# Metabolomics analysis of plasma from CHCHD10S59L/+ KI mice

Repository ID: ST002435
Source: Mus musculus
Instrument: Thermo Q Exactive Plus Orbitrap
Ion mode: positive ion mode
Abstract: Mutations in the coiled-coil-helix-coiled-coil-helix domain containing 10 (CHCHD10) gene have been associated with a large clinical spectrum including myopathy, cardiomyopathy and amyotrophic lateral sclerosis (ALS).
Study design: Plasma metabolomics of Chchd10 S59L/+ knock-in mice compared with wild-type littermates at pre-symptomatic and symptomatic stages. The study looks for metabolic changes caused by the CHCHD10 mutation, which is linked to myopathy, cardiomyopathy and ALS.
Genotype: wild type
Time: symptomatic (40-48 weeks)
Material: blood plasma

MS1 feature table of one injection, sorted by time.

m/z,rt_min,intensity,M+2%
542.405,1.39,1.2e6,-
552.407,1.39,1.1e6,-
644.806,1.39,1.1e6,-
285.255,1.39,1.1e6,-
640.538,1.39,1.1e6,-
669.161,1.39,9.8e5,-
856.124,1.39,9.4e5,-
653.815,1.39,9.2e5,-
584.475,1.39,9.1e5,-
518.384,1.39,8.5e5,-
683.167,1.39,8.4e5,-
732.043,1.39,8.1e5,-
409.190,1.39,7.5e5,-
629.126,1.39,6.7e5,-
645.141,1.39,5.2e5,-
698.178,1.39,5.1e5,-
280.228,1.40,2.3e6,-
283.239,1.40,1.6e6,-
601.441,1.40,1.6e6,-
625.123,1.40,1.5e6,-
605.777,1.40,1.4e6,-
761.552,1.40,1.4e6,-
403.294,1.40,1.3e6,-
615.791,1.40,1.2e6,-
635.137,1.40,1.1e6,-
556.409,1.40,1.0e6,-
523.056,1.40,8.4e5,-
687.839,1.40,8.0e5,-
379.297,1.40,7.9e5,-
639.139,1.40,7.8e5,-
702.849,1.40,7.3e5,-
467.349,1.40,7.2e5,-
384.296,1.40,7.2e5,-
673.163,1.40,7.0e5,-
408.323,1.40,6.9e5,-
444.333,1.40,6.7e5,-
628.501,1.40,6.7e5,-
356.255,1.40,6.5e5,-
656.533,1.40,6.5e5,-
132.081,1.40,4.8e5,-
123.081,1.40,2.3e6,-
369.276,1.40,2.3e6,-
797.582,1.40,2.2e6,-
610.450,1.40,2.1e6,-
591.102,1.40,1.6e6,-
263.201,1.40,1.4e6,-
251.186,1.40,1.3e6,-
383.291,1.40,1.3e6,-
649.144,1.40,1.3e6,-
561.752,1.40,1.2e6,-
663.820,1.40,1.2e6,-
783.577,1.40,1.2e6,-
652.475,1.40,1.2e6,-
600.469,1.40,1.1e6,-
600.444,1.40,1.1e6,-
113.097,1.40,1.1e6,-
161.096,1.40,9.8e5,-
189.113,1.40,9.7e5,-
322.250,1.40,9.6e5,-
586.937,1.40,8.6e5,-
245.191,1.40,7.9e5,-
528.393,1.40,7.6e5,-
102.092,1.40,7.5e5,-
182.118,1.40,6.8e5,-
479.349,1.40,5.2e5,-
140.107,1.40,4.4e5,-
790.573,1.40,1.7e6,-
615.960,1.40,1.7e6,-
361.247,1.40,1.4e6,-
572.089,1.40,1.4e6,-
264.233,1.40,1.4e6,-
630.964,1.40,1.3e6,-
581.433,1.40,1.1e6,-
247.206,1.40,1.1e6,-
337.250,1.40,1.1e6,-
772.618,1.40,9.8e5,-
586.764,1.40,8.1e5,-
615.489,1.40,7.6e5,-
375.262,1.41,1.7e6,-
798.584,1.41,1.2e6,-
307.239,1.41,1.1e6,-
649.813,1.41,9.9e5,-
562.420,1.41,9.3e5,-
550.406,1.41,8.7e5,-
683.501,1.41,7.4e5,-
703.510,1.41,6.8e5,-
567.416,1.41,6.3e5,-
533.059,1.41,6.2e5,-
673.822,1.41,6.0e5,-
643.805,1.41,5.7e5,-
163.031,1.41,5.6e5,-
387.263,1.41,5.3e5,-
255.175,1.41,1.9e6,-
654.482,1.41,8.3e5,-
658.511,1.41,6.5e5,-
180.100,1.41,5.3e5,-
278.212,1.41,5.2e5,-
564.321,1.42,1.5e6,-
205.042,1.42,1.4e6,-
128.107,1.42,1.1e6,-
296.223,1.42,4.9e5,-
383.303,1.42,1.7e6,-
295.239,1.42,1.6e6,-
244.155,1.42,1.3e6,-
138.092,1.42,6.8e5,-
207.039,1.42,5.0e5,-
231.175,1.42,4.7e5,-
370.280,1.42,3.7e5,-
174.113,1.43,1.3e6,-
127.076,1.43,1.1e6,-
335.232,1.43,8.0e5,-
110.097,1.43,6.5e5,-
381.237,1.43,5.2e5,-
269.129,1.43,5.0e5,-
196.095,1.43,3.3e5,-
146.060,1.43,2.0e6,-
248.201,1.43,1.4e6,-
250.217,1.43,9.2e5,-
185.118,1.43,7.0e5,-
182.986,1.43,6.6e5,-
259.170,1.44,1.7e6,-
139.076,1.44,1.5e6,-
277.181,1.44,1.0e6,-
317.063,1.44,8.8e5,-
193.144,1.44,8.0e5,-
258.186,1.44,6.6e5,-
357.276,1.44,5.0e5,-
192.139,1.44,4.3e5,-
201.124,1.44,3.5e5,-
137.071,1.44,3.1e5,-
211.114,1.44,8.9e5,-
369.287,1.44,6.5e5,-
99.081,1.44,5.4e5,-
482.268,1.44,5.0e5,-
223.989,1.44,4.7e5,-
241.159,1.44,4.4e5,-
207.077,1.44,3.8e5,-
397.271,1.44,1.4e6,-
144.982,1.44,4.4e5,-
120.102,1.44,3.6e5,-
227.176,1.45,1.9e6,-
336.229,1.45,1.0e6,-
412.318,1.45,4.2e5,-
391.258,1.45,4.1e5,-
293.223,1.45,3.5e5,-
226.181,1.45,3.3e5,-
264.208,1.45,3.3e5,-
233.186,1.45,8.6e5,-
106.066,1.45,5.2e5,-
406.308,1.45,4.7e5,-
458.268,1.45,3.9e5,-
124.040,1.45,3.1e5,-
238.063,1.46,1.3e6,-
237.170,1.46,3.9e5,-
184.986,1.46,3.4e5,-
334.219,1.46,2.3e6,-
67.055,1.46,1.3e6,-
79.055,1.46,8.3e5,-
419.253,1.46,4.2e5,-
398.275,1.46,3.9e5,-
255.207,1.46,3.2e5,-
95.050,1.46,2.9e5,-
186.113,1.47,1.8e6,-
151.076,1.47,1.2e6,-
168.102,1.47,9.8e5,-
108.081,1.47,3.7e5,-
506.396,1.47,3.4e5,-
205.098,1.47,3.1e5,-
206.082,1.47,1.1e6,-
349.190,1.47,1.0e6,-
130.025,1.47,5.7e5,-
315.192,1.48,1.0e6,-
158.154,1.48,7.0e5,-
72.045,1.48,6.7e5,-
147.052,1.48,6.2e5,-
201.103,1.48,4.9e5,-
281.223,1.48,3.7e5,-
217.108,1.48,2.8e5,-
247.108,1.48,1.4e6,-
188.071,1.48,6.0e5,-
104.046,1.48,4.3e5,-
159.092,1.48,3.6e5,-
103.055,1.48,1.4e6,-
299.234,1.49,1.2e6,-
518.358,1.49,6.0e5,-
234.098,1.49,3.3e5,-
229.098,1.49,3.1e5,-
323.206,1.49,8.4e5,-
142.087,1.49,6.4e5,-
113.060,1.49,3.8e5,-
388.188,1.49,3.5e5,-
397.282,1.49,3.4e5,-
373.290,1.49,3.0e5,-
178.123,1.49,2.9e5,-
377.185,1.50,6.1e5,-
365.185,1.50,5.5e5,-
169.086,1.50,4.8e5,-
596.108,1.50,4.0e5,-
637.972,1.50,3.9e5,-
644.497,1.50,3.7e5,-
310.202,1.50,1.3e6,-
254.058,1.50,1.1e6,-
130.066,1.50,5.7e5,-
275.165,1.50,4.2e5,-
579.428,1.50,3.5e5,-
189.066,1.50,3.3e5,-
421.272,1.50,3.1e5,-
144.110,1.51,7.0e5,-
233.093,1.51,5.4e5,-
408.323,1.51,3.4e5,-
365.242,1.51,1.1e6,-
325.311,1.51,9.7e5,-
162.055,1.51,6.8e5,-
608.449,1.51,5.4e5,-
256.056,1.51,4.3e5,-
494.360,1.51,3.0e5,-
747.049,1.52,6.6e5,-
287.147,1.52,4.5e5,-
542.404,1.52,4.1e5,-
402.150,1.52,3.2e5,-
113.035,1.52,3.2e5,-
385.307,1.52,2.9e5,-
209.075,1.52,5.9e5,-
265.165,1.52,5.0e5,-
76.040,1.52,5.0e5,-
232.155,1.52,3.0e5,-
81.071,1.52,1.3e6,-
194.082,1.52,1.3e6,-
400.154,1.52,9.9e5,-
344.263,1.52,7.8e5,-
325.404,1.52,4.2e5,-
561.751,1.52,3.4e5,-
194.118,1.53,7.0e5,-
816.644,1.53,3.7e5,-
150.092,1.53,3.3e5,-
254.085,1.53,3.4e5,-
775.569,1.54,4.8e5,-
245.060,1.54,4.7e5,-
805.091,1.54,4.5e5,-
360.227,1.54,3.5e5,-
196.061,1.54,3.0e5,-
154.087,1.54,2.8e5,-
121.029,1.54,1.2e6,-
120.081,1.54,7.9e5,-
576.762,1.54,4.5e5,-
556.443,1.54,4.0e5,-
83.050,1.54,3.7e5,-
249.186,1.54,3.4e5,-
547.314,1.54,3.2e5,-
209.093,1.54,3.1e5,-
688.505,1.55,8.5e5,-
717.527,1.55,8.1e5,-
192.048,1.55,8.1e5,-
615.122,1.55,5.6e5,-
595.775,1.55,5.5e5,-
230.151,1.55,5.1e5,-
137.060,1.55,3.5e5,-
601.943,1.55,3.5e5,-
384.306,1.55,3.4e5,-
377.206,1.55,3.4e5,-
600.470,1.55,3.2e5,-
659.484,1.55,1.1e6,-
557.080,1.55,6.4e5,-
768.561,1.56,6.7e5,-
576.427,1.56,4.3e5,-
233.191,1.56,3.3e5,-
711.521,1.56,3.2e5,-
319.200,1.56,8.5e5,-
630.463,1.56,8.3e5,-
797.582,1.56,6.2e5,-
689.007,1.56,5.8e5,-
383.265,1.56,4.9e5,-
826.603,1.56,4.7e5,-
572.421,1.56,3.5e5,-
167.107,1.57,2.0e6,-
205.042,1.57,1.9e6,32
295.239,1.57,1.5e6,-
292.192,1.57,9.2e5,-
739.540,1.57,7.9e5,-
166.087,1.57,7.8e5,-
722.507,1.57,6.9e5,-
374.209,1.57,5.5e5,-
208.097,1.57,4.9e5,-
280.192,1.57,4.5e5,-
278.212,1.57,3.9e5,-
450.298,1.57,3.6e5,-
305.176,1.57,3.6e5,-
277.200,1.57,3.0e5,-
537.731,1.57,3.0e5,-
296.223,1.57,2.8e5,-
301.213,1.57,2.2e6,-
127.051,1.57,1.5e6,-
251.103,1.57,1.5e6,-
634.454,1.57,1.5e6,-
409.190,1.57,9.2e5,-
769.063,1.57,9.1e5,-
347.195,1.57,7.9e5,-
532.331,1.57,7.8e5,33
337.249,1.57,7.3e5,-
172.097,1.57,7.3e5,-
681.497,1.57,5.6e5,-
182.115,1.57,5.5e5,-
614.486,1.57,5.1e5,-
557.414,1.57,3.8e5,-
552.406,1.57,3.7e5,-
591.103,1.57,3.7e5,-
229.192,1.57,3.1e5,-
195.077,1.57,2.9e5,-
384.287,1.57,1.4e6,-
387.141,1.57,8.7e5,-
342.276,1.57,6.3e5,-
334.119,1.57,4.8e5,-
371.255,1.57,4.7e5,-
236.138,1.57,4.4e5,-
769.563,1.57,3.5e5,-
238.144,1.57,3.3e5,-
72.082,1.57,3.2e5,-
213.160,1.57,3.2e5,-
411.187,1.57,3.0e5,-
239.149,1.57,3.0e5,-
301.177,1.58,1.3e6,-
349.177,1.58,5.6e5,-
169.978,1.58,5.6e5,-
323.196,1.58,2.9e5,-
261.124,1.58,1.2e6,-
233.101,1.58,4.9e5,-
723.511,1.58,3.4e5,-
224.090,1.58,3.3e5,-
388.134,1.59,1.4e6,-
184.097,1.59,1.3e6,-
202.108,1.59,1.0e6,-
74.061,1.59,8.2e5,-
128.951,1.59,4.8e5,-
610.784,1.59,4.6e5,-
167.071,1.59,6.6e5,-
181.061,1.59,5.9e5,-
370.271,1.59,4.5e5,-
379.179,1.59,3.6e5,-
136.076,1.59,3.3e5,-
372.287,1.60,1.3e6,-
260.150,1.60,7.2e5,-
295.109,1.60,6.9e5,-
113.964,1.60,4.2e5,-
242.100,1.60,4.1e5,-
591.771,1.60,3.2e5,-
325.223,1.60,6.7e5,-
262.181,1.60,3.4e5,-
97.040,1.61,7.8e5,-
710.519,1.61,5.6e5,-
315.265,1.61,4.8e5,-
337.213,1.61,1.1e6,-
189.091,1.61,4.4e5,-
264.121,1.61,4.0e5,-
610.449,1.61,3.4e5,-
224.129,1.62,1.0e6,-
270.171,1.62,5.4e5,-
195.123,1.62,3.4e5,-
111.081,1.62,1.1e6,-
128.107,1.62,1.1e6,-
225.113,1.62,6.2e5,-
681.999,1.62,5.2e5,-
500.347,1.62,5.0e5,-
207.102,1.62,4.6e5,-
217.192,1.62,4.0e5,-
552.741,1.62,2.9e5,-
146.118,1.63,2.3e6,-
129.091,1.63,7.9e5,-
571.755,1.63,4.4e5,-
214.181,1.63,3.4e5,-
267.135,1.63,3.1e5,-
338.245,1.63,2.1e6,-
379.222,1.63,1.5e6,-
147.064,1.63,1.1e6,-
678.481,1.63,9.7e5,-
207.058,1.63,9.3e5,-
308.187,1.63,4.7e5,-
790.574,1.63,4.4e5,-
652.475,1.63,4.2e5,-
209.055,1.63,3.8e5,-
623.455,1.63,3.7e5,-
379.201,1.63,3.1e5,-
219.175,1.63,2.8e5,-
351.227,1.64,5.9e5,-
147.056,1.64,5.5e5,-
174.055,1.64,4.1e5,-
251.150,1.64,4.0e5,-
309.191,1.64,3.4e5,-
322.222,1.64,3.3e5,-
500.305,1.64,2.9e5,-
703.510,1.64,3.4e5,-
127.112,1.64,2.9e5,-
267.181,1.65,5.2e5,-
572.089,1.65,4.3e5,-
819.596,1.65,3.8e5,-
732.531,1.65,3.7e5,-
702.539,1.65,3.0e5,-
454.365,1.65,2.2e6,-
295.203,1.65,1.3e6,-
283.202,1.65,1.0e6,-
325.240,1.65,7.3e5,-
